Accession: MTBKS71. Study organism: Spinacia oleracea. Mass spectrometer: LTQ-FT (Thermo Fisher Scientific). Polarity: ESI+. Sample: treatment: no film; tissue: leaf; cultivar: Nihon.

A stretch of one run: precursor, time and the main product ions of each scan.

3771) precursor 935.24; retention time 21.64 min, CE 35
# High, over 30%
309.16	332.51	375.14	464.94	778.12
# Mid, 10 to 30%
289.83	317.25	333.28	345.23	506.96	559.27	669.34	829.67
# Low, up to 10%
697.27

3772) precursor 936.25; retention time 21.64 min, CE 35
# High, over 30%
309.14	333.00	465.05
# Mid, 10 to 30%
318.04	375.08	495.07
# Low, up to 10%
291.26	317.08	345.21	437.20	440.90	627.21	640.93	802.80

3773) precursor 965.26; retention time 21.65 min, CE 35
# High, over 30%
333.02	345.03	802.95	818.72	829.31	872.04	905.93	923.72	932.05	943.18	943.78
# Mid, 10 to 30%
785.10	789.09	896.62

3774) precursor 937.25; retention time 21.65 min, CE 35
# High, over 30%
421.21	431.38	473.40	757.37	775.45	826.75	874.21	875.09	885.84	898.22	904.61
# Mid, 10 to 30%
635.05	711.36	804.63

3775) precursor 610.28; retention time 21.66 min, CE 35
# High, over 30%
397.20	448.18
# Mid, 10 to 30%
195.11	365.21	368.18	398.21	436.02	449.18	577.26	578.26
# Low, up to 10%
174.20	236.17	366.20	592.16

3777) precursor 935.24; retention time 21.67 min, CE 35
# High, over 30%
309.09	375.11	465.05
# Mid, 10 to 30%
317.03	318.07	333.33	345.11	495.05	597.17	626.94	916.52
# Low, up to 10%
803.08	841.90	917.26

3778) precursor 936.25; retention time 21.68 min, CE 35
# High, over 30%
309.16	333.11	465.06
# Mid, 10 to 30%
318.17	375.20	495.15	626.92	802.74
# Low, up to 10%
291.03	317.12	332.48	345.12	440.93	641.01

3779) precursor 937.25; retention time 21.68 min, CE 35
# High, over 30%
330.92	375.18	583.30	650.44	670.02	730.23	849.16	851.86	865.92	905.21	919.43
# Mid, 10 to 30%
466.10	467.00	901.10

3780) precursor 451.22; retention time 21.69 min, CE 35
# High, over 30%
432.25	433.14
# Mid, 10 to 30%
212.20	222.99	257.46	286.27	361.21	365.48	415.27	437.27
# Low, up to 10%
239.09	304.18	412.94	434.80

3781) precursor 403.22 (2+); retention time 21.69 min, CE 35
# High, over 30%
394.19	592.20
# Mid, 10 to 30%
296.69	394.80
# Low, up to 10%
168.19	196.14	214.20	332.27	371.31	380.22	447.16	593.29	650.36	668.39

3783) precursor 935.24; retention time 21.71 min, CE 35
# High, over 30%
309.10	332.97	375.03	465.10	626.98
# Mid, 10 to 30%
290.96	318.38	345.06	367.27	429.98	574.81	742.50	803.11	872.41

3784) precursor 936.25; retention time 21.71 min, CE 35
# High, over 30%
309.18	333.01	465.02
# Mid, 10 to 30%
318.10	375.17	495.04	627.01
# Low, up to 10%
291.14	317.18	331.24	440.89	471.49	477.13	802.73

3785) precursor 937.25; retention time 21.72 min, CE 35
# High, over 30%
442.26	486.50	496.16	596.24	674.17	760.61	775.08	822.46	863.06	918.97	919.84
# Mid, 10 to 30%
321.99	375.20	587.23

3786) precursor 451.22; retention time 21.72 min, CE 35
# High, over 30%
170.93	289.22	292.36	309.16	347.14	371.27	376.65	391.20	412.95	415.61	433.25	434.06
# Mid, 10 to 30%
432.30	435.91

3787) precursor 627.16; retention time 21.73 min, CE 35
# High, over 30%
414.30	608.30	609.24
# Mid, 10 to 30%
396.28	413.35	415.31	469.07	594.23
# Low, up to 10%
273.21	333.35	450.29	451.26	475.15	610.23

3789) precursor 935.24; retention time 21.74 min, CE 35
# High, over 30%
309.08	333.06	375.26	465.19	574.19	915.36
# Mid, 10 to 30%
345.13	357.59	495.23	872.52	874.70	880.46	898.08	899.26

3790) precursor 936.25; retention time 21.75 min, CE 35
# High, over 30%
332.22	465.09	571.33	608.33	628.15	663.00	759.98	773.07	774.06	851.61	892.57	893.96	903.96	908.89

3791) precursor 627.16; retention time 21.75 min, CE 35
# High, over 30%
333.04	414.19	608.32	609.29
# Mid, 10 to 30%
395.15	413.47	415.22	474.26	495.08	594.33
# Low, up to 10%
382.31	396.28	464.75	478.19

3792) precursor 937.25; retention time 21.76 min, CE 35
# High, over 30%
348.19	514.24	600.24	602.03	612.83	677.25	713.18	789.98	844.66	878.05	885.08	887.20	911.73	914.82

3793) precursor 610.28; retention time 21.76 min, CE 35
# High, over 30%
397.18	398.28	448.14	449.15
# Mid, 10 to 30%
195.09	236.24	365.13	368.20	436.05	577.14	578.29
# Low, up to 10%
366.27	369.27	434.26

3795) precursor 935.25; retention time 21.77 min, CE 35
# High, over 30%
308.99	314.88	333.18	375.05	383.39	465.12	778.46	831.04	883.06	891.98	905.29
# Mid, 10 to 30%
707.07	740.34	871.91

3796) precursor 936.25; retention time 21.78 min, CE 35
# High, over 30%
334.17	519.18	526.36	579.21	589.21	629.57	645.37	760.10	773.21	808.19	821.33	868.54	873.84	903.43

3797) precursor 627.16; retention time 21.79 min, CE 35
# High, over 30%
333.12	414.29	608.23	609.31
# Mid, 10 to 30%
395.26	396.36	413.05	449.06	594.09
# Low, up to 10%
293.16	382.37	464.89	478.28	594.89

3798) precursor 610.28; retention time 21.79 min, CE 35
# High, over 30%
397.22	448.17
# Mid, 10 to 30%
195.09	365.24	368.13	398.20	436.13	449.31	577.21
# Low, up to 10%
174.16	236.16	366.23	434.15	578.27

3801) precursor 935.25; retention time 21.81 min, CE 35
# High, over 30%
692.51	920.20
# Mid, 10 to 30%
333.18	375.27	529.36	572.77	701.37	762.93	771.32	840.35	854.29	865.92	898.30	916.24

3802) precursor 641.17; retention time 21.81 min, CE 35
# High, over 30%
317.10
# Low, up to 10%
302.03	478.76	609.30	623.16

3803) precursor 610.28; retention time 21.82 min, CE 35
# High, over 30%
397.16	448.19
# Mid, 10 to 30%
195.14	365.17	368.15	398.22	436.12	449.30	577.20
# Low, up to 10%
224.14	236.18	366.17	578.19	592.23

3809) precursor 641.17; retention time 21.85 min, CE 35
# High, over 30%
317.04
# Mid, 10 to 30%
623.12
# Low, up to 10%
302.10	429.40	432.18	448.17	460.99	463.25	464.17	464.99	478.68	608.30	609.30	613.26

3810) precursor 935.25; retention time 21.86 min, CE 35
# High, over 30%
333.15	417.12	559.27	767.97	773.11	886.24	903.04	916.32	917.53	918.26
# Mid, 10 to 30%
307.16	331.91	479.89	579.51

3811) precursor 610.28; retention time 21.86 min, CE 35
# High, over 30%
397.19	448.19
# Mid, 10 to 30%
195.13	365.20	368.12	398.21	436.08	449.18	577.23
# Low, up to 10%
224.23	236.15	366.17	578.26	592.18

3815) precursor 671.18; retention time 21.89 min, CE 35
# High, over 30%
347.07
# Low, up to 10%
332.00	508.94

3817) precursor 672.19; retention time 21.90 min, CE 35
# High, over 30%
347.11	348.12
# Low, up to 10%
332.13	333.08	492.21	509.94

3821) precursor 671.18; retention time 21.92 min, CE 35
# High, over 30%
347.04
# Low, up to 10%
332.07	509.00

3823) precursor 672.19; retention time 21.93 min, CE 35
# High, over 30%
347.03	348.14
# Low, up to 10%
332.25	333.07	508.97	510.01

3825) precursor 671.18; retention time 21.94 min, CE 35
# High, over 30%
347.08
# Low, up to 10%
332.08	508.96

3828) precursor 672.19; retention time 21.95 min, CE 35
# High, over 30%
347.07
# Low, up to 10%
332.11	508.91

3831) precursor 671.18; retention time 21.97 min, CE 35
# High, over 30%
347.04
# Low, up to 10%
332.16	508.94

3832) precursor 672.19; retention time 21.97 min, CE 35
# High, over 30%
347.07
# Low, up to 10%
332.11	508.96

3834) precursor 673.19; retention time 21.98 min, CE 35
# High, over 30%
347.06	348.11	349.20
# Mid, 10 to 30%
332.19	511.02
# Low, up to 10%
333.20	334.16	491.45	492.29	508.96	510.02	551.25

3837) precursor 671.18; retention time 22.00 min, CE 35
# High, over 30%
347.10
# Low, up to 10%
332.03	508.94

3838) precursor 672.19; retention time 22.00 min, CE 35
# High, over 30%
347.09
# Low, up to 10%
332.10	348.15	491.03	508.95

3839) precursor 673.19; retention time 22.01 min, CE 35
# High, over 30%
347.16	348.08	349.16
# Mid, 10 to 30%
510.93
# Low, up to 10%
332.18	334.23	389.25	493.07	494.32	495.19	509.09	510.00	524.30

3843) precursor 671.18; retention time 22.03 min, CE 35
# High, over 30%
347.07
# Low, up to 10%
332.13	508.85

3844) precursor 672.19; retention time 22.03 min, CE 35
# High, over 30%
347.09
# Low, up to 10%
332.08	491.10	495.14	508.97

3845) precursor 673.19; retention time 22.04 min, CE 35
# High, over 30%
347.08	348.08	349.13
# Low, up to 10%
332.15	333.08	334.14	391.22	452.26	493.06	497.31	509.12	510.94

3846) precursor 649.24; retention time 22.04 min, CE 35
# High, over 30%
264.61	420.12	486.81	631.06

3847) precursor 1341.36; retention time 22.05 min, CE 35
# High, over 30%
671.07

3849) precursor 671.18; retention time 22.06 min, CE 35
# High, over 30%
347.06
# Low, up to 10%
332.07	508.91

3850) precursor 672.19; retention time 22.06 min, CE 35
# High, over 30%
347.07
# Low, up to 10%
332.15	495.10	508.87

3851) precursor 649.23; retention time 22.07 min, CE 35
# High, over 30%
207.39	501.34	517.03	559.13	575.17	612.14	630.28	632.39
# Mid, 10 to 30%
261.29	345.17	409.33

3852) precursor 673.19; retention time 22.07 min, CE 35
# High, over 30%
347.10	348.07	349.11
# Mid, 10 to 30%
497.05	659.33
# Low, up to 10%
332.09	334.14	389.33	453.06	492.77	496.23	510.59	511.32

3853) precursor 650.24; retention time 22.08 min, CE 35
# High, over 30%
430.25	513.96	570.03	604.23	622.45
# Mid, 10 to 30%
235.50	410.88	487.47

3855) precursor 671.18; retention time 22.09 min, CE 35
# High, over 30%
347.07
# Low, up to 10%
332.04	495.10	508.96

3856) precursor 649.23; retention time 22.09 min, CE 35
# High, over 30%
275.47	574.83	592.43
# Mid, 10 to 30%
207.31	353.11	375.21	401.13	441.12	447.10	573.21	630.30

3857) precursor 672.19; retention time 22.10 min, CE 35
# High, over 30%
347.05	348.07
# Mid, 10 to 30%
495.14	496.17
# Low, up to 10%
332.34	333.15	390.14	451.27	452.21	492.24	509.52	510.25

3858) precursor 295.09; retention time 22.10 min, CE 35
# High, over 30%
174.05	276.95
# Mid, 10 to 30%
201.98	233.10
# Low, up to 10%
94.21	104.16	146.13	158.11	163.09	192.12

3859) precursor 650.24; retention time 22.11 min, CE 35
# High, over 30%
237.16	245.50	402.45	430.21	473.08	474.38	515.66	533.27	594.00	595.95	632.47
# Mid, 10 to 30%
460.13	520.20	590.50

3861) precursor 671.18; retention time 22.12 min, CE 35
# High, over 30%
347.07
# Low, up to 10%
332.10	495.21	508.87

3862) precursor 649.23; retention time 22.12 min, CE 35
# High, over 30%
329.44	497.18	575.93	605.44	620.52	621.42	631.46
# Mid, 10 to 30%
414.80	481.25	507.43	516.17	594.64	619.04	629.91

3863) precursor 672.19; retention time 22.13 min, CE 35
# High, over 30%
347.12	348.17
# Mid, 10 to 30%
495.20	496.26
# Low, up to 10%
331.95	332.92	414.67	451.36	452.19	510.06	582.17	583.57	654.42

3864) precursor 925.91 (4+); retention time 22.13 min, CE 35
# High, over 30%
870.11	886.36	890.34	897.91	907.82	910.49	1153.21	1170.42	1173.43	1186.09	1191.28	1196.40	1197.05	1202.56

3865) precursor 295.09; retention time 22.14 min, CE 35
# High, over 30%
174.06	276.97
# Mid, 10 to 30%
202.09	233.07
# Low, up to 10%
94.22	104.18	146.07	158.07	192.02

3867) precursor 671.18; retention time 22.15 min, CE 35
# High, over 30%
347.11
# Low, up to 10%
332.05	495.20	509.06

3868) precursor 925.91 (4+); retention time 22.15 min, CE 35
# High, over 30%
870.61	890.19	893.81	898.02	1115.43	1138.02	1151.28	1153.18	1153.97	1185.90	1191.22	1196.58	1197.27	1202.08

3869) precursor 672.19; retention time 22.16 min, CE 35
# High, over 30%
347.06	348.10	496.22
# Mid, 10 to 30%
332.17	495.13	509.11
# Low, up to 10%
332.83	403.52	419.12	459.20	492.33	510.05	513.87	586.26

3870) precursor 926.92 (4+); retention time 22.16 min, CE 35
# High, over 30%
897.57	898.32	1153.41	1185.50	1186.25	1196.39	1197.24
# Mid, 10 to 30%
890.22	893.64	908.33	1121.13	1173.94	1183.30	1191.15

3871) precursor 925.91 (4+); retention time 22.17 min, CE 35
# High, over 30%
865.15	875.29	880.48	890.04	897.73	1101.62	1118.20	1137.53	1153.46	1154.85	1185.52	1190.99	1196.27	1197.12

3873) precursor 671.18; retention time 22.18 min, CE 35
# High, over 30%
347.11
# Low, up to 10%
332.17	389.11	495.27	509.03	655.17

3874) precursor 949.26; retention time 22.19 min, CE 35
# High, over 30%
309.18	347.17	389.29	479.12	640.89
# Mid, 10 to 30%
279.29	288.92	332.14	359.19	478.42	815.70	867.18	912.49	931.24

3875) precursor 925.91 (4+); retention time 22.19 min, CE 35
# High, over 30%
868.48	889.03	893.37	898.08	1118.07	1124.81	1153.43	1173.33	1185.36	1186.37	1191.61	1196.56	1197.29	1202.56

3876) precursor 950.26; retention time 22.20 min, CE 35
# High, over 30%
309.10	389.11	479.11	580.38	592.33	623.41	626.62	724.65	788.13
# Mid, 10 to 30%
637.10	701.39	733.29	735.71	914.32

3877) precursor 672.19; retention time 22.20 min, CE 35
# High, over 30%
347.03	348.10
# Mid, 10 to 30%
333.03	509.73
# Low, up to 10%
196.10	332.10	334.45	389.21	398.33	404.16	414.13	492.36	606.07	614.36

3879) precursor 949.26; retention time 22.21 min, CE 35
# High, over 30%
309.17	346.13	347.13	389.17	479.09	640.93
# Mid, 10 to 30%
443.23	509.19	700.58	786.20	792.62	816.69	843.97	925.19

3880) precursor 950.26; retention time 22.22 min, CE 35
# High, over 30%
359.22	389.17	390.22	479.10	510.33	661.46	769.47	888.57
# Mid, 10 to 30%
330.17	332.33	556.18	820.18	832.66	929.32

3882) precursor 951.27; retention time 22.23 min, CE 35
# High, over 30%
458.19	480.08	492.57	578.23	593.93	603.44	611.28	707.33	723.23	763.39	811.43	825.35	876.07	927.48

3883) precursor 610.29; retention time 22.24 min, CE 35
# High, over 30%
397.22	448.14
# Mid, 10 to 30%
195.07	365.17	368.14	398.19	436.16	449.20	577.23	578.24
# Low, up to 10%
224.14	236.17	366.19	592.18

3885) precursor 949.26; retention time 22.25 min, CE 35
# High, over 30%
347.14	389.18	479.11
# Mid, 10 to 30%
331.99	346.35	817.77	931.16
# Low, up to 10%
289.27	345.25	379.03	486.14	526.92	816.73	860.04

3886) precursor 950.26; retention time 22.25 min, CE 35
# High, over 30%
348.50	390.24	479.32	723.32	737.52	740.68	752.72	779.25	847.84	893.01	931.24
# Mid, 10 to 30%
360.33	601.47	647.16

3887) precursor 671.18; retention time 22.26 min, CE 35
# High, over 30%
347.08
# Mid, 10 to 30%
332.18	333.12	495.30
# Low, up to 10%
451.20	491.10	494.28	508.95	623.79	653.47

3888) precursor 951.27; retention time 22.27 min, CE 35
# High, over 30%
282.45	330.02	389.14	391.31	547.90	571.15	750.18	888.29	911.43	929.16
# Mid, 10 to 30%
360.17	450.17	750.80	933.15

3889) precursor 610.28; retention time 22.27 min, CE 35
# High, over 30%
397.16	448.14
# Mid, 10 to 30%
195.09	236.16	365.21	368.14	398.23	436.11	449.12	577.21
# Low, up to 10%
174.19	224.21	366.17	578.22

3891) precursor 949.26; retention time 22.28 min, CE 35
# High, over 30%
332.18	347.08	389.24	479.06	722.66	739.36	837.53	913.17
# Mid, 10 to 30%
285.16	309.03	359.23	443.46	654.26	804.46

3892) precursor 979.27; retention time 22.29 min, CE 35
# High, over 30%
347.13	389.16	479.15	900.50	960.97
# Mid, 10 to 30%
339.18	359.39	943.94
# Low, up to 10%
501.33	623.28	654.27	715.53	781.16	876.24

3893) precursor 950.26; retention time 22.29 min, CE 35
# High, over 30%
358.30	388.78	480.13	593.47	699.27	723.67	777.13	886.88	924.47
# Mid, 10 to 30%
739.10	761.14	798.36	893.43	894.14

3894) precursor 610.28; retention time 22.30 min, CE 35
# High, over 30%
397.25	448.17
# Mid, 10 to 30%
195.12	365.23	368.17	398.25	436.13	449.26	577.22
# Low, up to 10%
174.14	224.18	236.14	366.22	578.25

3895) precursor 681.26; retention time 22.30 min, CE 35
# High, over 30%
663.17	666.89
# Mid, 10 to 30%
263.21	321.30	337.41	421.60	433.36	533.37	549.33	567.48	646.15	646.87	658.37	665.08

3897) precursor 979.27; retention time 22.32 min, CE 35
# High, over 30%
347.21	389.03	479.08
# Mid, 10 to 30%
316.97	339.23	345.33	359.20	492.24	655.10	782.12	801.01	899.06	916.74	943.22

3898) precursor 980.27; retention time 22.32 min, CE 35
# High, over 30%
322.11	389.12	390.08	479.26	480.02	615.27	640.89	664.80	778.40	817.76	830.43	936.42	937.52	946.52

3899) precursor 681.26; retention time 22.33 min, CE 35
# High, over 30%
505.23	547.28	550.07	655.99	663.14	664.85	666.96
# Mid, 10 to 30%
330.98	406.59	538.46	552.54	568.16	609.25	613.71

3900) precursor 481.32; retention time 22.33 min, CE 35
# High, over 30%
371.26	445.13	463.22
# Mid, 10 to 30%
303.29	427.17

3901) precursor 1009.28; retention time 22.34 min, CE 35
# High, over 30%
441.14	507.43	639.41	651.30	670.43	683.20	707.35	809.65	829.94	846.28	925.39	964.45	972.57	980.37
